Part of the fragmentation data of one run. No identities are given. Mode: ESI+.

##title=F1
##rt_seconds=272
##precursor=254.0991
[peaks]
254.0952 ... 100%, 239.1466 ... 19%, 238.9306 ... 22%, 204.0201 ... 20%, 194.0798 ... 25%, 172.9904 ... 19%, 172.0941 ... 68%, 97.9904 ... 26%, 87.0579 ... 21%, 85.1081 ... 22%

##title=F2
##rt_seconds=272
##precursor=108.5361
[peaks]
106.0333 ... 85%, 87.0060 ... 93%, 80.9919 ... 100%

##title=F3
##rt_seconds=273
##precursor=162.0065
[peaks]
143.9966 ... 41%, 139.9828 ... 100%, 139.0693 ... 39%, 139.0469 ... 54%, 125.0948 ... 46%, 119.9781 ... 38%, 105.0305 ... 37%, 101.9562 ... 31%, 97.9884 ... 42%, 84.9596 ... 41%

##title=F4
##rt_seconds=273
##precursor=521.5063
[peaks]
507.4957 ... 100%, 499.4838 ... 34%, 498.4877 ... 67%, 463.1627 ... 37%, 454.9673 ... 37%, 441.0967 ... 37%, 439.9324 ... 32%, 426.9522 ... 32%, 424.4786 ... 37%, 335.1002 ... 35%

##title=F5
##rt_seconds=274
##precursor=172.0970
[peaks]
172.0934 ... 100%, 155.9783 ... 50%, 150.0140 ... 76%, 148.0321 ... 50%, 143.9984 ... 57%, 132.0033 ... 67%, 126.9921 ... 43%, 114.0940 ... 57%, 102.9685 ... 49%, 88.9519 ... 42%

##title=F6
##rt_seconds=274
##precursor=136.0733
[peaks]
136.0740 ... 100%, 133.0584 ... 15%, 125.9234 ... 21%, 114.0916 ... 20%

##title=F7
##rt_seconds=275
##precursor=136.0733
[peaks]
136.0729 ... 100%, 128.9940 ... 9%, 127.9551 ... 9%, 126.0439 ... 10%, 124.9881 ... 11%, 124.0546 ... 12%, 117.0067 ... 10%, 116.9551 ... 8%, 114.0938 ... 17%

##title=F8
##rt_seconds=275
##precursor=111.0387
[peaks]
109.0372 ... 50%, 100.0321 ... 43%, 99.0423 ... 52%, 99.0133 ... 73%, 97.0291 ... 95%, 96.0264 ... 38%, 96.0117 ... 41%, 88.0237 ... 100%, 87.0042 ... 47%, 79.0179 ... 36%

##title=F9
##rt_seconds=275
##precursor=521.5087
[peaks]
510.0010 ... 58%, 507.4942 ... 100%, 469.2888 ... 54%, 437.7668 ... 60%, 404.4966 ... 65%, 346.8997 ... 55%, 323.2225 ... 57%, 321.8907 ... 62%, 316.6685 ... 52%, 95.0179 ... 76%

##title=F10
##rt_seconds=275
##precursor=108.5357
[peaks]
100.0241 ... 89%, 97.9905 ... 93%, 90.9461 ... 100%, 81.9448 ... 70%

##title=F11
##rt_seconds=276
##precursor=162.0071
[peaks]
151.0151 ... 60%, 143.9974 ... 72%, 142.9720 ... 77%, 142.0724 ... 100%, 126.9944 ... 80%, 117.9743 ... 61%, 116.0024 ... 60%, 98.9787 ... 77%, 96.0127 ... 89%, 84.9542 ... 57%

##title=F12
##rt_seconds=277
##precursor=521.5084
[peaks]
507.4908 ... 90%, 498.4941 ... 100%, 480.9941 ... 56%, 417.9053 ... 63%, 409.1885 ... 50%, 395.4856 ... 57%, 331.2245 ... 48%, 321.2097 ... 52%, 316.9409 ... 49%, 150.9760 ... 56%

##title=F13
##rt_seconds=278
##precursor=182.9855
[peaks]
181.0635 ... 71%, 174.0040 ... 61%, 162.0048 ... 62%, 159.9679 ... 76%, 143.9937 ... 61%, 142.9554 ... 64%, 139.9570 ... 78%, 105.0350 ... 59%, 101.9511 ... 100%, 97.9681 ... 98%

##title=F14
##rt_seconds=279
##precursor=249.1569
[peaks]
224.9911 ... 24%, 217.0171 ... 29%, 195.0450 ... 32%, 193.9747 ... 33%, 173.0010 ... 38%, 168.9714 ... 27%, 157.0205 ... 28%, 136.0728 ... 100%, 124.0851 ... 38%, 115.9617 ... 35%

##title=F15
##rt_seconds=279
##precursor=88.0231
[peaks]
88.0207 ... 100%, 80.0090 ... 95%, 79.0162 ... 8%

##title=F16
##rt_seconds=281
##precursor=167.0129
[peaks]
143.9989 ... 97%, 126.9899 ... 36%, 125.9865 ... 32%, 124.0883 ... 34%, 116.1373 ... 45%, 110.9744 ... 40%, 110.8739 ... 43%, 105.0325 ... 62%, 87.0413 ... 36%, 84.9613 ... 100%

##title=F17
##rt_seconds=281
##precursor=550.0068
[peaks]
538.5506 ... 65%, 528.5361 ... 67%, 527.4877 ... 66%, 518.9927 ... 100%, 504.1361 ... 64%, 489.5916 ... 66%, 445.0013 ... 65%, 444.1084 ... 65%, 229.0682 ... 85%, 215.0125 ... 64%

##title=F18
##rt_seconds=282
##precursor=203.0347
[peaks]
184.0075 ... 44%, 162.0104 ... 100%, 160.9916 ... 56%, 148.0926 ... 47%, 144.9975 ... 44%, 143.9956 ... 89%, 135.9917 ... 55%, 101.9502 ... 60%, 97.9905 ... 45%, 84.9568 ... 52%

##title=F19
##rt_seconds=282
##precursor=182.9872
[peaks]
179.0014 ... 69%, 162.0200 ... 65%, 160.0520 ... 58%, 159.9706 ... 100%, 146.0312 ... 62%, 143.9937 ... 60%, 124.0364 ... 57%, 101.9442 ... 66%, 97.9747 ... 66%, 84.9597 ... 63%

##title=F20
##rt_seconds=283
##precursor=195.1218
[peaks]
183.0540 ... 33%, 170.9751 ... 22%, 168.0732 ... 25%, 160.9966 ... 33%, 136.9509 ... 31%, 136.0711 ... 100%, 133.0842 ... 27%, 113.9452 ... 26%, 105.0305 ... 25%, 95.0818 ... 23%

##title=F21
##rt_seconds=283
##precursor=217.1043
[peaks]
217.1046 ... 100%, 210.0879 ... 26%, 198.1197 ... 27%, 195.0489 ... 30%, 191.0396 ... 25%, 158.0801 ... 26%, 158.0561 ... 19%, 157.0728 ... 27%, 141.0883 ... 22%, 116.0024 ... 25%

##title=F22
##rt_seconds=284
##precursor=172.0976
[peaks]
172.0992 ... 62%, 155.0981 ... 54%, 150.0096 ... 55%, 135.1190 ... 75%, 131.9247 ... 46%, 131.8709 ... 67%, 125.9837 ... 48%, 122.0471 ... 69%, 114.0895 ... 100%, 113.9430 ... 55%

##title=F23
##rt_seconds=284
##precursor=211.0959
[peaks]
188.0942 ... 78%, 175.0921 ... 55%, 170.0301 ... 55%, 162.0706 ... 59%, 149.0603 ... 100%, 145.0118 ... 55%, 125.9792 ... 63%, 105.0366 ... 56%, 104.9857 ... 56%, 97.9905 ... 56%

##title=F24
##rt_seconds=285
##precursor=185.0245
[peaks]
180.0215 ... 56%, 175.0861 ... 42%, 164.0660 ... 41%, 162.0106 ... 83%, 146.9648 ... 37%, 145.0190 ... 47%, 143.9955 ... 100%, 113.9685 ... 38%, 101.9567 ... 53%, 87.0431 ... 39%

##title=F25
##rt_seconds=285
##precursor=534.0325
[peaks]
520.7292 ... 83%, 511.0106 ... 97%, 462.0338 ... 92%, 452.9759 ... 100%, 361.0420 ... 89%, 342.9118 ... 91%, 290.0557 ... 79%, 277.0764 ... 83%, 247.9354 ... 77%, 225.0149 ... 95%

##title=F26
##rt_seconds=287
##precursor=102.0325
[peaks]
100.0332 ... 19%, 99.9128 ... 7%, 97.0298 ... 37%, 91.9518 ... 20%, 91.0484 ... 12%, 88.0229 ... 100%, 84.9615 ... 16%, 82.0240 ... 19%, 79.0200 ... 41%, 75.9501 ... 17%

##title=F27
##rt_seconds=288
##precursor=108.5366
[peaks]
97.9931 ... 66%, 97.0274 ... 100%, 95.0353 ... 49%, 87.0023 ... 30%, 77.9962 ... 41%

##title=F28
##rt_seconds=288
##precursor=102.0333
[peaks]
100.0342 ... 11%, 97.0279 ... 35%, 96.0965 ... 3%, 91.0276 ... 6%, 90.0363 ... 8%, 88.1148 ... 3%, 88.0224 ... 100%, 84.9579 ... 8%, 79.0175 ... 40%

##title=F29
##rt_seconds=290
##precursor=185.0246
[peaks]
180.0189 ... 55%, 163.1167 ... 47%, 162.0065 ... 100%, 145.1028 ... 50%, 144.9927 ... 42%, 143.9934 ... 49%, 143.0814 ... 59%, 141.9563 ... 44%, 120.9776 ... 42%, 101.9783 ... 42%

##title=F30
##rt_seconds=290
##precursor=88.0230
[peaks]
88.0234 ... 96%, 85.5195 ... 80%, 82.7440 ... 6%, 79.0162 ... 100%

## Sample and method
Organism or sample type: Homo sapiens
MS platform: maXis (Bruker Daltonics maXis series)
Study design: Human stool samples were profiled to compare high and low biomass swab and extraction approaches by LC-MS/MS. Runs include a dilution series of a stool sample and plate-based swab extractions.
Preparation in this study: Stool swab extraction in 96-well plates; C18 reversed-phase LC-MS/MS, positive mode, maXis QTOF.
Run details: material: human stool
Project: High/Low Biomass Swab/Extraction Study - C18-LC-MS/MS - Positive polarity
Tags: HighBiomass, LowBiomass
Repository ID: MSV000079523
